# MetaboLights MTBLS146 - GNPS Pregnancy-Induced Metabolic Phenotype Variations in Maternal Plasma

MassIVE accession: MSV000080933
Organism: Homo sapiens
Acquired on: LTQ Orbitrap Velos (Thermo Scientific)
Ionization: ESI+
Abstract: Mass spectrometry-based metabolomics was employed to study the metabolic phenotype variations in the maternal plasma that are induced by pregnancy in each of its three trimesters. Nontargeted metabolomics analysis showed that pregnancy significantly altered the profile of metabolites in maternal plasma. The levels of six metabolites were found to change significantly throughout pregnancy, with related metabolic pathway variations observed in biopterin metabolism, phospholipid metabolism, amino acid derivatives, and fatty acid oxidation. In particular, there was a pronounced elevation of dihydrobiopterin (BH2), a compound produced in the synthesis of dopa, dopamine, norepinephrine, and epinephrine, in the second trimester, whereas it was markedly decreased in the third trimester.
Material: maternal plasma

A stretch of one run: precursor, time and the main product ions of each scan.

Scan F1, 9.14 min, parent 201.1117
101.1300 4
111.1152 29
129.0821 87
145.1415 3
147.1037 7
155.0872 3
157.0552 4
158.0992 1
159.1806 3
160.1814 1
165.1067 3
169.0706 6
170.9808 4
173.1479 3
183.1381 100
184.0758 2
186.2015 5
187.1669 1

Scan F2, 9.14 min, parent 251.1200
165.2104 1
167.2115 1
175.1355 1
191.0032 5
193.2104 2
204.9360 10
206.1487 3
207.0097 4
209.0508 4
215.1414 2
219.0099 19
221.1597 2
222.9893 100
224.0832 1
233.1711 12
237.1129 3

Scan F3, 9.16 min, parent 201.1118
101.1266 5
111.1175 26
129.0963 90
143.1266 1
147.1183 7
155.0125 5
157.0501 4
158.0647 1
159.1939 2
169.0076 6
170.1788 1
171.1390 3
173.1372 5
183.1441 100
186.1651 4
187.1516 1

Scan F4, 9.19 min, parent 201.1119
101.0959 4
111.0937 28
127.1240 1
129.0532 92
143.1340 1
147.1429 7
153.1895 3
155.0672 5
156.1528 2
157.0599 5
158.1116 2
160.1611 2
165.1476 2
169.0552 9
171.0465 2
172.9967 5
183.0846 100
185.1335 2
186.0776 3
187.1184 1

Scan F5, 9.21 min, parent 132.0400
86.1235 88
86.9678 7
88.0654 11
89.0030 100
99.9575 8
101.1231 1
102.0069 2
104.0803 8
105.1435 4
114.0947 7
115.0821 2

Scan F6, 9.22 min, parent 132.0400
86.1131 79
87.0345 5
87.9926 10
88.9910 100
100.0023 6
101.0647 3
102.0587 2
104.0495 5
105.0432 11
113.9539 10
117.0321 1
119.0690 1

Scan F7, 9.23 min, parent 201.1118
111.0680 24
129.0558 87
145.1254 3
147.0781 6
153.0803 1
155.0394 4
156.1528 1
156.9901 3
159.1103 3
160.1496 1
165.2000 2
169.0161 6
171.0898 3
173.0649 4
183.1132 100
186.0950 2

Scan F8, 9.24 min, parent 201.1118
101.1062 3
111.0917 26
129.0762 82
147.0714 6
153.1098 2
155.0474 5
156.1991 1
157.1029 5
158.0770 1
160.1310 1
165.1288 2
169.0197 6
171.0718 3
173.0610 3
183.1106 100
184.0764 2
186.0992 2

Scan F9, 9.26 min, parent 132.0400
86.1129 63
86.9748 6
88.0026 7
88.9986 100
100.0292 5
101.0435 4
102.0599 2
104.0333 5
105.1245 10
113.9979 7
119.0498 1

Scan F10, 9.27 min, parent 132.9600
88.1120 4
88.9368 100
89.9960 3
91.1245 2
97.0512 1
101.0077 27
105.0398 13
115.0628 3

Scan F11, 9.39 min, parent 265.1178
131.1290 3
136.1133 61
147.1425 100
191.1992 1
205.0786 4
206.2026 1
209.1323 1
219.1806 93
220.1740 23
221.0388 5
222.1973 3
223.1093 19
229.2784 2
233.0763 7
235.1247 1
237.0632 20
249.1484 3
250.0394 2

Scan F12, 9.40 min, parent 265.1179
136.1826 7
147.1543 13
219.1665 10
220.1868 3
223.1241 2
237.0796 2
247.2556 100

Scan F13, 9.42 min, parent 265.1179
136.1628 5
147.1506 11
207.2468 1
219.1638 10
220.1579 3
223.1072 3
237.0845 3
247.2858 100

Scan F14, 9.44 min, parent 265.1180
136.1494 5
147.1286 12
207.2009 1
219.1482 12
220.1303 3
221.0783 1
223.0575 4
233.1109 2
237.0461 5
247.1954 100

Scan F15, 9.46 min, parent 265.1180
129.1597 26
136.1338 4
147.1115 11
205.0721 2
207.2152 3
219.1379 12
220.1519 2
221.1235 2
223.0643 7
233.0892 2
237.0237 8
247.1915 100
249.1112 1

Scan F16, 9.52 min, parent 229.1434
129.1008 35
141.1874 4
147.1225 43
159.1919 1
181.1330 7
183.0471 3
185.1136 3
186.1480 2
187.1417 3
193.1327 11
197.0375 5
199.1133 1
200.1674 1
201.0860 3
211.1424 100
214.2336 2

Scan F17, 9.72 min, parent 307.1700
147.1199 2
151.1250 3
159.0891 3
161.1500 2
163.1249 3
165.1460 2
195.0067 2
199.1075 2
237.2017 3
239.1803 2
247.2348 6
248.1457 13
257.2804 5
261.1675 4
263.0700 9
275.0440 100
277.0845 3
279.2812 2
288.2273 3
289.2252 19
290.2450 2
293.0926 3

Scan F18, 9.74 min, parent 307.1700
151.1917 4
163.1063 4
177.2310 4
185.1798 2
199.0237 8
219.1136 3
237.2395 2
238.1085 2
247.2386 5
248.1318 12
251.1802 4
257.2882 6
261.1953 4
263.1475 17
271.2307 3
275.1114 100
276.0263 3
277.1837 3
288.3088 4
289.2386 26
293.0466 5
303.2399 2

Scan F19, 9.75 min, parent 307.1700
119.1554 4
145.1359 3
151.1669 4
159.1846 3
163.1771 3
177.1153 3
181.0033 6
185.1948 3
195.0566 3
199.0064 41
229.2657 5
237.1929 4
247.2549 9
248.1187 11
251.2448 3
261.1393 3
262.1989 3
263.0868 14
275.1085 100
277.2373 3
288.2003 4
289.2431 18

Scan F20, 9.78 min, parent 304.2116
103.1044 11
143.1692 21
144.1385 8
145.0855 90
161.0405 3
204.1577 3
227.1992 70
245.2032 100
258.1967 1
260.1526 1
262.2176 1
271.2589 2
272.1801 3
285.3146 2
286.2154 2

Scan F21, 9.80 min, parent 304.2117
103.1085 12
107.1151 2
125.1325 35
143.1443 20
144.1440 9
145.0675 84
161.1268 3
203.0933 1
204.1052 2
227.1469 64
245.1618 100
258.2563 1
259.2068 1
260.1413 1
272.2889 2
285.2819 2
286.1927 3

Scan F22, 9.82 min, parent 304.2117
85.0712 2
97.1295 7
103.0985 12
125.1295 39
143.1600 21
144.1606 8
145.0579 90
203.1017 1
204.1327 3
227.1569 72
244.2719 1
245.1981 100
258.2488 2
260.2019 2
261.2572 1
271.2581 2
272.1084 3
285.2435 2
286.1885 4
287.1861 1

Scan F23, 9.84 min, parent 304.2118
103.0877 10
125.1562 37
143.1429 20
144.1613 8
145.0823 91
161.0972 3
203.1404 2
204.1417 4
227.1779 71
245.2000 100
247.2143 1
257.2317 2
258.2354 3
259.2699 2
260.2091 3
261.2015 1
271.1628 2
272.1811 4
276.2301 1
285.2553 3
286.2487 6
287.2857 1

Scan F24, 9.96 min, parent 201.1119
83.1122 1
111.1054 25
129.0946 83
141.0764 1
143.1836 1
145.1678 2
147.1075 6
153.1371 2
155.1398 6
156.1725 1
157.0445 8
158.1368 1
159.0992 8
165.0813 2
169.0422 11
170.9953 5
173.0592 13
183.1057 100
184.0290 3
186.0936 2

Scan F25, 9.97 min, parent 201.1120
101.0927 4
111.0863 27
129.0656 86
131.0463 2
141.1284 1
145.0983 2
147.0632 7
153.1407 2
155.0716 6
157.0338 5
159.0391 6
160.1452 1
165.0922 2
168.9883 11
171.0458 3
173.0234 13
183.0787 100
184.0529 2
186.0795 1
187.1484 1

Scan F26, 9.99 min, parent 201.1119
101.1043 4
111.0581 30
119.1156 1
129.0527 86
131.0642 1
139.0231 2
145.1222 3
147.0588 6
153.1742 2
155.0676 6
157.0208 5
159.0636 8
165.1484 3
169.0379 11
170.9993 5
172.1119 1
173.0805 14
183.0994 100
184.1015 2
186.1448 1

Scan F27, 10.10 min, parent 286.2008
85.0861 38
125.1592 11
143.1562 2
144.1624 3
227.1620 100
229.2177 1
254.1947 1
267.1591 2
268.2392 2

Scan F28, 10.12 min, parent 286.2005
85.0536 35
125.1099 11
143.1000 2
144.1189 2
227.1588 100
229.2425 1
243.2935 1
254.2790 1
267.2039 1
268.2400 3

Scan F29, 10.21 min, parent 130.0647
69.0660 2
72.0485 2
82.0470 3
84.0909 100
85.0613 15
86.0875 20
86.9982 78
95.0752 3
96.0177 1
97.0659 3
99.1113 16
100.0485 5
100.9558 15
102.0849 34
103.0842 6
109.0547 3
109.9594 1
112.0939 44
113.0737 10

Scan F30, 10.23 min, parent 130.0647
56.0881 6
58.0773 4
60.0848 3
67.0978 1
74.0644 100
81.1105 1
84.0411 85
85.0385 15
86.0711 19
87.0489 77
88.0833 14
90.1125 2
96.9922 4
99.0981 8
100.0081 7
101.0852 12
112.0875 42
113.1450 24
116.1221 1

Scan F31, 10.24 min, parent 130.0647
74.0436 81
84.0575 100
84.9827 13
86.0211 13
86.9869 72
88.0932 13
90.9599 4
95.0652 3
98.1035 12
99.0939 8
100.0696 6
101.0360 9
102.1148 30
109.1228 2
112.1478 25
113.1338 7

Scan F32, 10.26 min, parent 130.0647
57.0400 2
58.0551 5
59.0838 1
74.0250 70
84.0520 100
85.0735 17
86.0569 15
86.9808 64
97.1183 3
98.0961 20
99.0449 7
99.9537 3
101.0947 11
102.0932 35
113.0728 20
116.0661 1
121.0412 2

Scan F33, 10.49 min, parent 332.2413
103.0202 9
107.1198 5
135.1208 22
144.1178 12
145.0268 87
153.1282 64
157.1041 3
171.1343 22
204.1266 3
237.2348 3
255.1879 100
273.2113 93
283.2057 2
285.2958 2
286.1671 3
287.1302 2
300.2165 3
301.2256 4
314.2727 11
315.2306 15
316.2993 2
329.0367 3

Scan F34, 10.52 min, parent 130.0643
56.0505 4
69.0976 1
72.1063 3
84.0923 100
85.1029 8
86.0925 16
87.0077 46
95.0961 1
97.1190 1
98.0638 10
99.1266 7
101.0646 3
102.1173 23
112.1388 19
113.1251 12
116.0855 5
120.9987 1

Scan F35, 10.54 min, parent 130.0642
58.0728 4
67.0650 2
74.1051 19
84.1048 100
85.0913 13
86.0822 19
86.9854 65
91.0452 4
98.0582 13
99.0829 12
100.0375 3
101.1089 6
102.1145 37
102.9931 8
110.0524 3

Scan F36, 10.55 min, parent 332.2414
107.1416 4
135.1298 24
144.0901 10
145.0602 86
153.1344 69
171.1481 24
200.1942 2
204.0923 4
237.1455 2
255.2320 100
273.2330 95
281.1986 4
283.2400 3
286.1778 3
287.2234 2
300.2128 3
301.2979 4
314.2203 7
315.2281 9
316.2871 8
317.2700 3
329.2720 3

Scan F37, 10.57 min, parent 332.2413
103.1045 6
107.1008 4
135.1364 24
144.1283 12
145.0321 88
153.1118 66
171.1063 23
204.1413 4
255.2020 100
273.2088 98
281.0663 4
283.1703 7
285.1496 3
286.1393 4
287.2154 3
300.1589 5
301.2231 6
313.2457 4
314.2629 9
315.2299 12
316.2915 9
329.2348 5

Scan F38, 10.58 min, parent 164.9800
105.0934 1
121.0357 1
122.1215 2
123.1616 3
132.9115 100
134.0581 6
135.0215 8
137.0687 11
147.0503 26
151.0927 2

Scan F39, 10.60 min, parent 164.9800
119.1144 8
121.1324 2
123.1131 3
132.9808 100
134.0053 4
135.0374 11
137.0997 10
147.0936 28
151.1029 1

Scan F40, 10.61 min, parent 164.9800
107.0673 1
119.1065 7
121.0787 2
122.1580 1
123.0597 2
132.9460 100
134.0273 4
135.0319 11
136.1127 1
137.0938 11
147.0890 28
151.0847 2

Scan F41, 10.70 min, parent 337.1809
169.0214 16
211.0681 8
223.0811 13
225.1318 11
237.1098 79
238.1099 11
239.1230 26
251.1441 34
253.1859 10
265.1510 19
267.1880 8
279.1917 13
281.1531 9
283.2095 13
285.2076 13
293.2363 9
319.2731 8
329.2330 12
331.2404 93
332.2572 15
333.2438 100
334.2364 11

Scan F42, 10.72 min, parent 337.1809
169.0548 15
183.0750 8
211.1106 8
223.1147 14
225.1313 11
237.1392 81
238.1398 9
239.1400 25
251.1794 36
253.1711 10
265.1983 17
267.1980 8
279.2170 13
281.2409 9
283.2323 14
285.2581 11
293.2274 8
329.2609 13
331.2711 94
332.2596 16
333.2686 100
334.2790 11

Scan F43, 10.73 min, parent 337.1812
169.0635 16
183.0763 8
211.0930 8
223.1334 12
225.1417 10
237.1667 82
238.1576 10
239.1738 28
251.1797 34
253.2279 10
265.2055 19
279.2083 11
281.2604 7
283.2356 14
285.2402 12
305.2995 7
319.3219 8
329.2575 15
331.2891 97
332.2879 15
333.2796 100
334.3027 10

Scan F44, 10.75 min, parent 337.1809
169.0627 15
211.0672 8
223.1036 14
225.1104 10
237.1254 81
238.1484 10
239.1286 27
251.1539 34
253.1552 10
265.1663 19
267.1884 8
279.2051 14
281.1958 9
283.2039 14
285.2436 14
293.2069 8
309.2558 7
329.2209 12
331.2536 99
332.2701 16
333.2481 100
334.2626 13

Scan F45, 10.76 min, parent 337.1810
169.0639 16
183.0445 8
211.0838 8
223.0963 12
225.1301 11
237.1272 80
238.1214 10
239.1414 27
251.1529 33
252.1372 7
253.1622 10
265.1740 17
267.1717 8
279.2088 10
281.2307 8
283.1889 14
285.2279 12
329.2361 13
331.2835 94
332.2839 13
333.2523 100
334.2816 12

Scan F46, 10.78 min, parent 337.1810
169.0343 16
183.0508 7
211.0693 7
223.0965 12
225.1100 10
237.1222 75
238.1302 9
239.1557 26
251.1789 31
253.1739 10
265.1782 19
267.1865 7
279.2231 12
281.2199 8
283.2022 13
285.2247 12
293.2328 7
329.2307 11
331.2667 90
332.2693 15
333.2774 100
334.2777 10

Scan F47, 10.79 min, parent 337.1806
169.0543 16
183.0704 7
211.0956 8
223.1101 11
225.1294 10
237.1460 77
238.1292 11
239.1476 26
251.1759 33
253.1936 11
265.2104 19
279.2271 12
281.2233 8
283.2188 13
285.2301 11
293.2618 7
309.3063 7
329.2999 11
331.2643 91
332.2707 16
333.2907 100
334.2939 13

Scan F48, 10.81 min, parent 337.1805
169.0520 14
211.0969 8
223.1082 12
225.1423 10
237.1348 72
238.1538 10
239.1330 26
251.1679 33
252.1926 7
253.1896 11
265.1975 18
267.2028 8
279.2231 12
281.1841 7
283.2116 12
285.2366 14
305.2436 6
329.2783 9
331.2755 86
332.2923 16
333.3009 100
334.2788 11

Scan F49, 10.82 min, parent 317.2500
144.0926 3
155.1251 20
156.1569 4
257.2136 100
258.1996 31
299.2660 1

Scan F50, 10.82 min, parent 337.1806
169.0128 16
183.0079 7
211.1332 9
223.0829 12
225.0957 10
237.0838 80
238.0911 12
239.1049 28
251.1322 35
253.1511 11
265.1619 19
267.1411 7
279.1618 11
281.1609 8
283.1793 11
285.1843 13
293.1548 7
329.2090 11
331.2275 85
332.2455 18
333.2371 100
334.2360 12

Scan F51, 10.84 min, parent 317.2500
95.0995 2
137.1379 1
144.1919 3
155.1450 21
156.1534 9
257.2215 100
258.2192 74
271.1379 1
299.1359 4

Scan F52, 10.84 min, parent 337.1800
168.9986 15
183.0337 6
211.0268 7
223.0681 13
225.1053 10
237.1050 71
238.1050 10
239.1292 23
251.1493 30
252.1195 7
253.1714 10
265.1555 15
279.1689 13
281.1859 8
283.2019 12
285.1892 11
319.2585 7
329.2524 10
331.2558 78
332.2280 16
333.2354 100
334.2438 12

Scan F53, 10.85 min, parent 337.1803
169.0577 17
223.1078 13
225.1477 10
237.1318 71
238.1634 11
239.1670 28
251.1638 32
253.2044 11
265.1692 18
267.2002 8
279.2059 13
281.1994 8
283.2496 12
285.2243 11
307.2378 8
309.2584 7
319.3123 10
329.2694 9
331.2817 91
332.2955 14
333.2716 100
334.3173 11

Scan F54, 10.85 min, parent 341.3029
123.1670 42
125.1275 6
137.1537 31
151.1243 13
161.1715 20
165.1659 10
173.1935 11
179.1645 20
187.1430 16
201.1003 13
215.2596 14
227.2787 8
229.2721 6
243.2275 8
277.2599 38
281.2832 13
291.2749 18
295.3250 7
309.3775 100
313.3460 6
323.3391 44
324.2475 6

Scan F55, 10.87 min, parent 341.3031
109.1242 24
111.1228 17
123.1136 22
135.1109 4
137.1272 17
151.1995 9
161.1196 10
165.1553 5
173.1288 5
179.1184 9
187.0812 7
201.0870 5
215.1741 6
229.1984 4
249.2737 9
267.3128 31
277.2743 17
281.2255 6
285.3426 100
291.2908 7
298.2079 4
323.2687 17

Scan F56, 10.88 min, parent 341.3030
109.1363 45
123.1664 41
135.1310 7
137.1721 36
151.1583 19
157.1435 6
161.1555 20
165.1615 10
173.1389 9
179.1683 22
187.1774 13
193.1931 7
201.1482 10
215.2330 15
243.2978 8
277.3130 39
281.2503 20
291.3480 12
295.3448 8
305.3232 7
309.3651 100
323.3550 38

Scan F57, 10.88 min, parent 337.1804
169.0073 15
183.0381 8
223.0851 13
225.1242 9
237.1205 74
238.1476 10
239.1352 25
251.1290 33
253.1519 10
265.1480 17
267.1798 7
279.1883 10
281.2397 9
283.2045 13
285.2477 12
293.2135 7
319.2890 10
329.2330 10
331.2642 83
332.2611 17
333.2773 100
334.2484 12

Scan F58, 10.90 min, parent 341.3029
109.1304 24
111.1514 16
123.1503 21
137.1337 14
151.1230 8
161.1591 6
165.1475 5
173.1269 4
179.1547 10
187.0453 6
201.2546 5
215.2387 4
229.2141 4
249.3101 12
267.2988 25
277.2839 15
281.1646 8
285.3528 100
291.3142 5
295.3284 4
309.3478 41
323.3434 21

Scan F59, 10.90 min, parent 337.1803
169.0292 15
211.0546 7
223.0459 12
225.0904 9
237.1047 72
238.1176 10
239.1166 24
251.1199 30
252.1149 7
253.1580 10
265.1498 16
279.1578 13
281.1810 7
283.2240 13
285.2182 10
293.1836 7
319.3596 10
329.1894 9
331.2346 83
332.2344 14
333.2386 100
334.2475 12

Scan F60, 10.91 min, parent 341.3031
109.1257 23
123.1056 18
125.0995 4
137.1301 14
161.1258 7
173.0134 3
179.1628 8
187.1651 7
193.2268 3
201.1956 5
215.2003 4
227.2169 3
229.2497 3
243.2415 3
249.3073 10
267.3172 21
281.2415 7
285.3474 100
291.3352 4
295.3405 4
309.3064 40
323.3121 17
